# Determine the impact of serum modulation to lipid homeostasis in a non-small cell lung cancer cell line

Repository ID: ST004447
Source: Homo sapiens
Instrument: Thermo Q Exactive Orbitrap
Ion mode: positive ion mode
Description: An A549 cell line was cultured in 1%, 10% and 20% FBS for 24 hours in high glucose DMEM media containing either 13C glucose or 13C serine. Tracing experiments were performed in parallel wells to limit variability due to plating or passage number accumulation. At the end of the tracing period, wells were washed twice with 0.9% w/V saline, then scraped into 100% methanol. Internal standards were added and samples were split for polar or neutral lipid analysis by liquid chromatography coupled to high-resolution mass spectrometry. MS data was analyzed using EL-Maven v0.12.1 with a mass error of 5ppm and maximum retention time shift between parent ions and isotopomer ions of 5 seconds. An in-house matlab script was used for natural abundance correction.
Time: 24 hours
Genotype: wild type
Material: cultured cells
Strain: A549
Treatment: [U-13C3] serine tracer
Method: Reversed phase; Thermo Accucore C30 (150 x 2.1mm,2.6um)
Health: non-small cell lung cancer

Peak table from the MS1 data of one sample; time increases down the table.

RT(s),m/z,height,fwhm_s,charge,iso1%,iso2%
1054,816.504,1.6e5,4,-,-,-
1054,1163.296,1.4e5,5,-,-,-
1054,1119.325,1.4e5,5,-,-,-
1054,732.297,1.2e5,6,-,-,-
1054,704.210,9.9e4,7,-,-,-
1055,1122.824,6.8e5,7,1,37,-
1055,522.596,6.6e5,9,1,43,-
1055,674.504,5.2e5,114,-,-,-
1055,623.502,4.3e5,6,1,45,-
1055,536.503,2.6e5,7,-,-,-
1055,745.047,2.6e5,11,-,-,-
1055,454.336,2.1e5,19,-,-,-
1055,839.629,1.5e5,9,-,-,-
1055,596.221,1.5e5,3,-,-,-
1055,249.132,1.2e5,8,-,-,-
1055,731.597,5.6e5,7,-,-,-
1055,1133.314,5.1e5,5,2,88,-
1055,904.588,4.1e5,9,1,83,-
1055,1145.314,4.1e5,7,1,103,-
1055,1121.813,3.9e5,7,-,-,-
1055,753.561,2.8e5,9,-,-,-
1055,889.631,2.8e5,5,1,34,-
1055,760.198,1.4e5,15,-,-,-
1055,367.268,1.4e5,80,-,-,-
1055,556.294,1.2e5,2,-,-,-
1056,779.541,5.4e5,8,-,-,-
1056,768.041,4.5e5,14,-,-,-
1056,821.526,4.2e5,11,-,-,-
1056,787.506,3.0e5,5,-,-,-
1056,751.571,2.4e5,7,1,48,-
1056,794.058,2.3e5,5,-,-,-
1056,666.637,2.0e5,7,-,-,-
1056,1107.832,1.6e5,5,-,-,-
1056,769.555,5.5e5,7,-,-,-
1056,1160.336,3.3e5,10,2,149,-
1056,672.487,2.2e5,45,-,-,-
1056,665.494,1.6e5,5,-,-,-
1056,443.339,1.2e5,6,-,-,-
1057,1122.321,5.6e5,5,-,-,-
1057,884.615,5.5e5,19,1,68,-
1057,1145.815,4.0e5,6,2,105,-
1057,717.562,3.4e5,7,-,-,-
1057,798.527,1.8e5,9,-,-,-
1057,818.563,1.6e5,6,-,-,-
1057,627.533,1.6e5,7,-,-,-
1057,794.548,1.5e5,4,-,-,-
1057,338.143,1.3e5,5,-,-,-
1057,1020.666,1.2e5,5,-,-,-
1058,752.557,5.5e5,7,-,-,-
1058,649.516,3.8e5,5,1,47,-
1058,682.560,3.6e5,5,1,56,-
1058,666.496,3.4e5,6,-,-,-
1058,1158.322,3.2e5,13,2,174,-
1058,1172.837,2.8e5,10,2,118,-
1058,812.518,2.3e5,8,-,-,-
1058,204.921,1.7e5,8,-,-,-
1058,816.550,1.6e5,6,-,-,-
1058,749.294,1.4e5,3,-,-,-
1058,285.184,1.3e5,13,-,-,-
1058,222.430,1.1e5,4,-,-,-
1058,807.069,2.5e5,7,-,-,-
1058,758.055,2.4e5,9,-,-,-
1058,783.062,2.0e5,6,-,-,-
1058,204.251,9.7e4,4,-,-,-
1059,780.045,4.1e5,7,-,-,-
1059,664.489,2.4e5,7,-,-,-
1059,1170.824,2.2e5,6,2,170,-
1059,1183.830,2.2e5,6,2,92,-
1059,710.510,1.9e5,6,-,-,-
1059,267.171,1.9e5,54,-,-,-
1059,684.567,1.6e5,5,-,-,-
1059,849.541,1.5e5,13,-,-,-
1059,925.268,1.5e5,9,-,-,-
1059,460.274,1.2e5,5,-,-,-
1059,651.532,1.1e5,5,-,-,-
1059,1197.342,1.1e5,6,-,-,-
1059,872.536,3.3e5,5,-,-,-
1059,1185.846,2.1e5,9,2,130,-
1059,779.575,1.9e5,14,-,-,-
1059,240.109,1.7e5,29,-,-,-
1059,232.075,1.5e5,73,-,-,-
1059,250.085,1.4e5,6,-,-,-
1060,796.261,4.4e5,6,-,-,-
1060,847.540,3.4e5,6,-,-,-
1060,1136.332,2.8e5,9,-,-,-
1060,819.337,2.0e5,5,-,-,-
1060,934.629,1.9e5,6,-,-,-
1060,790.586,1.7e5,6,-,-,-
1060,793.050,3.6e5,11,2,150,-
1060,781.050,2.6e5,15,-,-,-
1060,838.509,1.8e5,10,-,-,-
1061,788.554,2.3e5,8,-,-,-
1061,1173.846,1.7e5,12,-,-,-
1061,438.305,1.5e5,4,-,-,-
1062,702.542,4.7e5,18,-,-,-
1062,1172.337,2.7e5,10,-,-,-
1062,898.553,1.5e5,5,-,-,-
1062,636.496,1.4e5,3,-,-,-
1062,1136.837,1.3e5,6,-,-,-
1062,686.181,1.3e5,11,-,-,-
1062,343.294,1.1e5,9,-,-,-
1062,732.309,1.1e5,7,-,-,-
1062,581.491,6.3e5,6,1,51,-
1062,753.523,2.9e5,2,-,-,-
1062,1161.342,2.8e5,10,-,-,-
1062,705.560,2.0e5,5,-,-,-
1062,336.310,1.6e5,6,-,-,-
1062,789.536,1.5e5,6,-,-,-
1062,819.573,1.3e5,3,-,-,-
1062,484.347,1.3e5,30,-,-,-
1062,673.493,9.4e4,5,-,-,-
1062,364.260,8.8e4,3,-,-,-
1063,549.486,6.5e5,7,1,43,-
1063,846.538,4.1e5,10,-,-,-
1063,712.487,3.3e5,7,1,63,-
1063,572.326,2.2e5,54,-,-,-
1063,737.567,2.2e5,6,-,-,-
1063,590.228,2.1e5,7,-,-,-
1063,1184.836,1.3e5,5,-,-,-
1063,849.634,9.9e4,3,-,-,-
1063,854.573,6.1e5,11,1,54,-
1063,897.621,2.7e5,5,-,-,-
1063,795.067,2.7e5,12,-,-,-
1063,814.570,1.6e5,11,-,-,-
1063,885.543,1.5e5,7,-,-,-
1063,924.267,1.4e5,11,-,-,-
1063,777.233,1.4e5,6,-,-,-
1063,519.137,1.3e5,7,-,-,-
1064,399.250,1.2e5,6,-,-,-
1064,902.643,9.3e4,5,-,-,-
1064,737.586,2.5e5,9,-,-,-
1064,790.587,2.4e5,5,-,-,-
1064,417.728,2.3e5,9,-,-,-
1064,388.392,1.4e5,29,-,-,-
1064,522.203,1.3e5,13,-,-,-
1064,714.493,1.3e5,3,-,-,-
1065,603.533,4.1e5,8,-,-,-
1065,1171.829,2.6e5,11,-,-,-
1065,338.253,2.5e5,47,-,-,-
1065,863.562,2.2e5,5,-,-,-
1065,728.559,1.9e5,8,-,-,-
1065,615.178,1.9e5,6,-,-,-
1065,512.415,1.6e5,6,-,-,-
1065,607.508,1.5e5,7,-,-,-
1066,740.556,5.0e5,4,-,-,-
1066,848.628,2.5e5,40,-,-,-
1066,837.545,2.0e5,15,1,82,-
1066,850.249,1.8e5,26,-,-,-
1066,833.238,1.5e5,9,-,-,-
1066,576.505,5.6e5,7,-,-,-
1066,892.295,5.0e5,4,1,67,56
1066,848.535,3.4e5,15,-,-,-
1066,812.596,2.3e5,6,-,-,-
1066,222.427,2.0e5,19,-,-,-
1066,996.665,1.9e5,17,-,-,-
1066,221.634,1.2e5,14,-,-,-
1067,839.550,6.4e5,8,1,52,-
1067,498.363,3.6e5,56,-,-,-
1067,755.576,3.2e5,10,-,-,-
1067,587.273,2.2e5,137,-,-,-
1067,356.068,2.2e5,10,-,-,-
1067,322.077,1.9e5,36,-,-,-
1067,738.502,5.5e5,17,1,60,-
1067,743.575,1.9e5,15,-,-,-
1067,783.069,1.9e5,10,-,-,-
1067,836.543,1.9e5,3,-,-,-
1067,552.272,1.4e5,10,-,-,-
1067,538.144,8.3e4,6,-,-,-
1068,770.060,4.3e5,19,-,-,-
1068,715.545,3.4e5,8,-,-,-
1068,1000.284,1.2e5,5,-,-,-
1068,369.428,9.8e4,6,-,-,-
1068,577.125,4.6e5,11,-,-,-
1068,736.583,3.1e5,11,-,-,-
1068,496.274,1.4e5,7,-,-,-
1068,886.620,1.3e5,4,-,-,-
1068,465.215,1.2e5,5,-,-,-
1068,593.158,8.8e4,4,-,-,-
1069,415.126,3.2e5,16,-,-,-
1069,696.475,1.8e5,6,-,-,-
1069,780.587,6.6e5,13,-,-,-
1069,714.541,5.7e5,11,-,-,-
1069,409.382,2.7e5,5,-,-,-
1069,782.062,2.0e5,5,-,-,-
1069,788.293,1.9e5,4,-,-,-
1069,931.528,1.8e5,8,-,-,-
1069,598.628,1.6e5,9,-,-,-
1069,698.359,1.6e5,11,-,-,-
1070,805.323,2.6e5,5,-,-,-
1070,578.126,2.0e5,17,-,-,-
1070,779.540,1.5e5,10,-,-,-
1070,417.729,1.5e5,8,-,-,-
1070,906.256,1.2e5,9,-,-,-
1070,637.183,1.1e5,6,-,-,-
1070,528.373,1.1e5,7,-,-,-
1070,313.273,8.8e4,3,-,-,-
1071,444.419,5.9e5,6,1,41,-
1071,427.393,2.2e5,6,-,-,-
1071,357.066,1.5e5,21,-,-,-
1071,489.055,1.4e5,8,-,-,-
1071,638.214,1.3e5,13,-,-,-
1071,925.268,1.1e5,4,-,-,-
1071,512.379,9.7e4,9,-,-,-
1071,556.172,1.7e5,7,-,-,-
1071,912.234,1.2e5,3,-,-,-
1071,731.598,9.8e4,5,-,-,-
1071,1195.820,8.9e4,7,-,-,-
1072,930.604,4.5e5,7,1,48,-
1072,911.633,3.9e5,14,1,46,-
1072,781.590,3.4e5,10,-,-,-
1072,497.455,2.3e5,5,-,-,-
1072,805.573,2.3e5,10,-,-,-
1072,579.122,1.6e5,12,-,-,-
1072,999.288,1.2e5,9,-,-,-
1072,670.241,1.1e5,7,-,-,-
1072,972.247,1.0e5,4,-,-,-
1072,339.288,9.8e4,3,-,-,-
1072,662.510,9.3e4,3,-,-,-
1072,762.599,2.2e5,12,-,-,-
1072,550.217,1.6e5,13,-,-,-
1072,630.330,1.5e5,9,-,-,-
1072,343.105,9.1e4,4,-,-,-
1073,724.528,6.9e5,9,1,55,36
1073,908.236,4.7e5,15,1,77,60
1073,638.606,3.4e5,8,1,39,-
1073,741.561,2.2e5,9,-,-,-
1073,787.517,2.2e5,17,-,-,-
1073,285.009,8.8e4,11,-,-,-
1073,910.630,6.5e5,12,-,-,-
1073,716.555,6.1e5,6,-,-,-
1073,764.533,3.0e5,7,-,-,-
1073,810.500,2.9e5,9,1,51,-
1073,812.556,2.5e5,6,1,47,81
1073,509.503,2.2e5,15,-,-,-
1073,838.606,2.0e5,5,-,-,-
1073,804.490,1.7e5,14,1,63,-
1073,268.978,1.3e5,5,-,-,-
1073,557.408,9.3e4,3,-,-,-
1074,620.565,5.5e5,7,1,52,-
1074,532.492,2.0e5,6,-,-,-
1074,911.235,1.4e5,13,-,-,-
1074,602.446,1.0e5,4,-,-,-
1074,290.159,1.0e5,13,-,-,-
1074,936.565,9.0e4,5,-,-,-
1075,846.598,5.1e5,12,-,-,-
1075,822.540,3.5e5,20,1,52,-
1075,819.598,1.5e5,5,-,-,-
1075,371.326,1.4e5,23,-,-,-
1075,275.257,9.4e4,5,-,-,-
1075,572.306,9.4e4,6,-,-,-
1075,714.494,8.6e4,5,-,-,-
1075,872.555,1.3e5,6,-,-,-
1076,760.485,1.3e5,6,-,-,-
1076,814.536,1.1e5,6,-,-,-
1077,739.570,2.6e5,7,-,-,-
1077,524.503,2.2e5,6,-,-,-
1077,789.544,3.3e5,10,-,-,-
1077,788.542,2.8e5,6,-,-,-
1077,348.201,2.8e5,15,-,-,-
1077,604.537,2.3e5,10,-,-,-
1077,865.527,1.6e5,10,-,-,-
1077,670.624,1.6e5,5,-,-,-
1077,839.512,1.5e5,7,-,-,-
1077,685.436,1.5e5,7,-,-,-
1077,888.441,1.3e5,14,-,-,-
1077,923.637,1.3e5,3,-,-,-
1077,834.238,1.0e5,5,-,-,-
1077,604.347,9.9e4,3,-,-,-
1078,847.601,3.3e5,11,-,-,-
1078,702.589,1.9e5,3,-,-,-
1078,795.563,1.9e5,8,-,-,-
1078,506.492,1.5e5,6,-,-,-
1078,249.133,1.2e5,23,-,-,-
1078,673.495,9.7e4,3,-,-,-
1078,391.283,9.0e4,6,-,-,-
1079,601.518,6.7e5,7,1,40,-
1079,325.125,6.5e5,10,-,-,-
1079,730.573,5.3e5,12,1,53,-
1079,341.108,5.1e5,41,-,-,-
1079,223.063,4.4e5,34,-,-,-
1079,882.596,3.9e5,10,1,55,-
1079,837.533,3.6e5,6,-,-,-
1079,480.156,3.0e5,43,-,-,-
1079,372.100,2.1e5,22,-,-,-
1079,704.594,1.8e5,3,-,-,-
1079,763.559,1.7e5,15,2,111,-
1079,399.250,1.5e5,7,-,-,-
1079,341.099,1.5e5,7,-,-,-
1079,759.336,1.3e5,7,-,-,-
1079,838.509,1.3e5,9,-,-,-
1079,686.510,1.3e5,5,-,-,-
1079,851.250,1.3e5,9,-,-,-
1079,373.097,1.1e5,15,-,-,-
1079,630.509,4.6e5,6,-,-,-
1079,925.268,1.4e5,6,-,-,-
1079,556.441,1.4e5,24,-,-,-
1079,366.372,1.3e5,6,-,-,-
1079,786.500,1.3e5,4,-,-,-
1079,777.573,1.2e5,4,-,-,-
1079,496.275,1.2e5,5,-,-,-
1079,776.567,1.2e5,4,-,-,-
1079,341.304,1.0e5,5,-,-,-
1079,712.288,1.0e5,7,-,-,-
1080,764.518,6.9e5,8,1,35,-
1080,841.569,2.7e5,10,1,60,-
1080,836.538,1.9e5,15,-,-,-
1080,285.184,1.7e5,23,-,-,-
1080,864.524,1.6e5,15,-,-,-
1080,742.312,1.6e5,5,-,-,-
1080,531.407,1.4e5,7,-,-,-
1080,893.594,1.3e5,4,-,-,-
1080,874.552,1.2e5,12,-,-,-
1080,1341.589,4.3e5,4,1,64,-
1080,297.082,3.5e5,37,-,-,-
1080,225.042,2.3e5,136,-,-,-
1080,232.075,2.0e5,14,-,-,-
1080,724.568,1.9e5,10,-,-,-
1080,250.085,1.9e5,35,-,-,-
1080,849.273,1.6e5,5,-,-,-
1080,775.051,1.5e5,9,-,-,-
1081,682.289,7.1e5,5,1,30,-
1081,712.524,5.5e5,11,1,55,-
1081,379.237,3.9e5,25,1,34,-
1081,281.050,1.8e5,27,-,-,-
1081,701.333,1.6e5,2,-,-,-
1081,299.200,1.4e5,9,-,-,-
1081,666.637,1.3e5,9,-,-,-
1081,463.375,1.2e5,5,-,-,-
1081,1195.819,1.1e5,5,-,-,-
1081,333.299,1.0e5,4,-,-,-
1081,261.087,6.7e5,8,-,-,-
1081,720.364,5.4e5,5,1,35,-
1081,368.388,3.9e5,8,-,-,-
1081,750.578,3.8e5,7,-,-,-
1081,637.498,2.8e5,11,-,-,-
1081,844.224,2.7e5,7,-,-,-
1081,594.160,2.5e5,11,-,-,-
1081,271.168,2.4e5,15,-,-,-
1081,786.482,1.7e5,8,-,-,-
1081,419.314,1.6e5,8,-,-,-
1081,777.069,1.5e5,7,-,-,-
1081,842.302,1.5e5,5,-,-,-
1081,780.212,1.4e5,6,-,-,-
1081,372.318,1.4e5,29,-,-,-
1081,509.474,1.3e5,7,-,-,-
1081,232.390,1.1e5,3,-,-,-
1082,778.573,3.4e5,9,1,53,-
1082,848.269,2.6e5,6,-,-,-
1082,892.589,2.1e5,6,-,-,-
1082,544.456,1.5e5,15,-,-,-
1082,322.185,1.3e5,7,-,-,-
1082,287.200,1.2e5,4,-,-,-
1082,465.215,9.9e4,9,-,-,-
1083,792.489,3.7e5,8,-,-,-
1083,315.195,1.5e5,10,-,-,-
1083,789.574,1.5e5,7,-,-,-
1083,203.579,8.4e4,5,-,-,-
1083,790.742,6.2e5,6,1,68,-
1083,404.388,4.2e5,5,-,-,-
1083,778.538,3.4e5,7,1,67,-
1083,385.273,2.4e5,6,-,-,-
1083,776.230,2.1e5,37,-,-,-
1083,1036.262,1.2e5,4,-,-,-
1083,1378.321,1.1e5,4,-,-,-
1083,778.230,1.0e5,5,-,-,-
1084,762.410,3.6e5,7,-,-,-
1084,389.111,2.2e5,32,-,-,-
1084,814.611,2.0e5,7,-,-,-
1084,972.249,1.9e5,6,-,-,-
1084,859.329,1.7e5,5,-,-,-
1084,827.590,1.2e5,3,-,-,-
1084,924.268,1.2e5,3,-,-,-
1084,275.257,1.1e5,8,-,-,-
1084,777.552,5.3e5,6,-,-,-
1084,440.321,3.0e5,46,-,-,-
1084,266.159,2.3e5,36,-,-,-
1084,840.586,1.9e5,6,-,-,-
1084,417.729,1.8e5,21,-,-,-
1084,411.382,1.7e5,9,-,-,-
1084,1100.272,1.6e5,2,-,-,-
1084,888.441,1.5e5,20,-,-,-
1084,343.295,1.5e5,33,-,-,-
1084,338.144,1.5e5,23,-,-,-
1084,318.190,1.4e5,7,-,-,-
1084,373.097,1.3e5,7,-,-,-
1085,793.494,2.2e5,8,-,-,-
1085,633.524,2.1e5,7,-,-,-
1085,630.192,1.8e5,18,-,-,-
1085,428.409,1.4e5,14,-,-,-
1085,588.352,1.2e5,4,-,-,-
1085,853.528,1.2e5,6,-,-,-
1085,756.543,5.3e5,8,-,-,-
1085,798.531,2.5e5,8,-,-,-
1085,777.232,1.6e5,33,-,-,-
1085,1322.750,1.2e5,4,-,-,-
1085,388.393,1.1e5,21,-,-,-
1086,750.594,7.0e5,9,-,-,-
1086,1339.780,4.6e5,6,1,70,41
1086,670.186,3.4e5,11,1,66,-
1086,776.595,2.5e5,9,-,-,-
